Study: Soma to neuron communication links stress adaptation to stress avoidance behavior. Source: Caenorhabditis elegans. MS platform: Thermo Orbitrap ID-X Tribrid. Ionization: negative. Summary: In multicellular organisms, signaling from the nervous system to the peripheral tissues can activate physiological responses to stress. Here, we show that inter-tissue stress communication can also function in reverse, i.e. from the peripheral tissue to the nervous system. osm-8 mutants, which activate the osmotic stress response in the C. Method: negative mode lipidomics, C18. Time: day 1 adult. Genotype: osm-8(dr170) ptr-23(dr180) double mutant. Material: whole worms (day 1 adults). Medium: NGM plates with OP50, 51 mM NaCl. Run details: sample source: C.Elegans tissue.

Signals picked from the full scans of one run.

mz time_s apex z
411.348 1043 4.6e4 -
435.260 1043 4.5e4 -
519.317 1043 4.4e4 -
385.314 1043 4.3e4 -
559.312 1043 4.3e4 -
353.160 1043 4.1e4 -
429.176 1043 4.1e4 -
299.202 1043 3.9e4 -
652.588 1044 3.2e5 1
826.594 1044 2.1e5 -
824.578 1044 1.8e5 -
327.181 1044 9.5e4 -
255.160 1044 7.2e4 -
413.181 1044 6.9e4 -
355.285 1044 6.8e4 -
385.259 1044 6.3e4 -
473.275 1044 6.0e4 -
535.312 1044 5.9e4 -
313.202 1044 5.6e4 -
521.260 1044 5.5e4 -
561.291 1044 5.2e4 -
339.254 1044 5.0e4 -
346.159 1044 5.0e4 -
529.265 1044 4.9e4 -
295.119 1044 4.8e4 -
341.269 1044 4.5e4 -
485.239 1044 4.5e4 -
441.322 1044 4.2e4 -
467.374 1044 3.9e4 -
329.233 1046 7.5e4 -
369.192 1046 6.6e4 -
289.166 1046 6.0e4 -
315.108 1046 5.6e4 -
371.244 1046 5.6e4 -
401.254 1046 5.1e4 -
531.317 1046 5.0e4 -
353.269 1046 4.9e4 -
311.114 1046 4.9e4 -
358.195 1046 4.7e4 -
575.307 1046 4.7e4 -
375.238 1046 4.6e4 -
441.285 1046 4.5e4 -
473.202 1046 4.4e4 -
413.327 1046 4.3e4 -
413.254 1046 4.1e4 -
971.703 1047 2.2e5 1
319.176 1047 9.4e4 -
473.283 1047 8.5e4 -
327.218 1047 6.6e4 -
471.223 1047 5.7e4 -
369.264 1047 4.9e4 -
501.234 1047 4.4e4 -
273.171 1047 4.1e4 -
258.106 1047 4.0e4 -
289.093 1047 4.0e4 -
339.181 1047 4.0e4 -
667.552 1049 3.4e5 1
737.630 1049 2.5e5 -
880.604 1049 1.5e5 -
892.677 1049 5.8e4 -
323.150 1049 4.5e4 -
369.228 1049 4.1e4 -
757.622 1050 3.2e5 -
844.687 1050 2.3e5 -
760.585 1050 2.2e5 1
986.712 1050 1.3e5 -
682.526 1050 7.5e4 -
655.507 1050 6.9e4 -
318.164 1050 5.6e4 -
256.200 1050 5.0e4 -
507.281 1050 4.7e4 -
355.212 1050 4.7e4 -
759.535 1052 2.7e5 -
271.082 1052 5.7e4 -
770.606 1053 2.9e5 1
730.547 1053 2.3e5 1
1003.729 1053 9.0e4 1
787.376 1055 1.2e5 1
750.588 1055 9.7e4 -
759.633 1055 9.7e4 -
297.207 1055 5.2e4 -
343.249 1055 5.0e4 -
289.030 1055 4.4e4 -
455.228 1055 4.2e4 -
309.280 1055 4.1e4 -
787.632 1056 1.3e5 -
908.597 1056 9.4e4 -
285.098 1056 6.9e4 -
807.586 1056 6.5e4 -
829.568 1056 5.2e4 -
507.354 1056 4.9e4 -
325.129 1056 4.9e4 -
360.174 1056 4.0e4 -
888.669 1058 2.2e5 -
705.567 1058 1.4e5 1
657.579 1059 2.9e5 -
782.610 1059 9.1e4 -
769.619 1061 3.4e5 -
704.596 1061 2.6e5 -
856.687 1061 2.0e5 -
874.709 1061 1.2e5 -
826.675 1062 2.6e5 -
889.672 1062 2.3e5 1
968.701 1062 2.2e5 -
868.604 1062 1.7e5 -
824.617 1064 3.2e5 1
838.593 1064 1.8e5 -
531.281 1064 6.6e4 -
427.197 1064 5.4e4 -
752.640 1066 2.5e5 -
740.641 1066 9.5e4 -
862.822 1066 8.8e4 -
754.655 1066 7.3e4 -
399.166 1066 5.9e4 -
415.270 1066 4.6e4 -
682.599 1067 3.4e5 1
861.706 1067 2.8e5 1
782.651 1067 2.7e5 -
796.666 1067 2.0e5 -
1306.213 1067 1.9e5 -
712.609 1067 1.9e5 -
313.078 1067 1.7e5 -
724.610 1067 1.4e5 1
726.625 1067 1.1e5 -
519.439 1067 1.1e5 -
764.640 1067 9.6e4 -
515.286 1067 7.1e4 -
728.560 1067 6.9e4 -
371.280 1067 6.8e4 -
477.197 1067 6.0e4 -
463.255 1067 5.8e4 -
257.176 1067 5.5e4 -
411.202 1067 5.1e4 -
441.322 1067 5.0e4 -
786.553 1069 1.5e5 -
755.581 1069 6.4e4 -
383.207 1069 5.6e4 -
531.244 1069 4.2e4 -
669.523 1070 7.6e4 -
385.150 1070 5.1e4 -
391.233 1070 4.4e4 -
818.579 1072 1.9e5 1
714.625 1072 1.6e5 -
696.542 1072 9.5e4 -
623.573 1072 9.1e4 -
755.640 1072 8.8e4 -
343.249 1072 5.2e4 -
270.216 1072 4.6e4 -
501.307 1072 4.3e4 -
814.677 1073 2.4e5 -
868.604 1073 2.1e5 1
744.636 1073 1.3e5 -
935.743 1073 1.3e5 -
503.249 1073 8.1e4 -
300.153 1073 5.7e4 -
355.139 1073 4.8e4 -
968.701 1075 2.9e5 1
667.552 1075 2.7e5 1
889.672 1075 1.9e5 1
862.653 1075 1.7e5 1
434.211 1075 4.7e4 -
575.307 1075 4.5e4 -
341.124 1075 4.4e4 -
687.556 1076 2.2e5 1
840.609 1076 7.6e4 1
812.617 1078 1.6e5 1
902.685 1078 1.5e5 -
906.691 1078 7.4e4 -
256.200 1078 4.6e4 -
325.311 1078 4.2e4 -
371.244 1078 4.0e4 -
985.719 1079 2.0e5 1
719.583 1079 8.2e4 -
314.010 1079 4.9e4 -
491.286 1079 4.6e4 -
315.218 1079 4.2e4 -
858.702 1081 2.2e5 -
579.572 1081 1.3e5 -
454.193 1081 4.4e4 -
498.219 1081 4.3e4 -
425.327 1081 4.2e4 -
470.188 1081 4.2e4 -
436.182 1081 4.2e4 -
743.583 1082 9.4e4 -
696.596 1082 8.8e4 -
787.376 1082 8.0e4 -
936.746 1084 7.7e4 -
501.234 1085 4.8e4 -
683.101 1085 4.7e4 -
334.159 1085 4.7e4 -
420.231 1085 4.0e4 -
800.569 1087 1.3e5 -
457.208 1087 4.8e4 -
330.164 1087 4.8e4 -
469.229 1087 4.6e4 -
487.291 1087 4.5e4 -
707.583 1088 8.8e4 -
429.249 1088 7.4e4 -
329.197 1088 6.9e4 -
369.155 1088 5.9e4 -
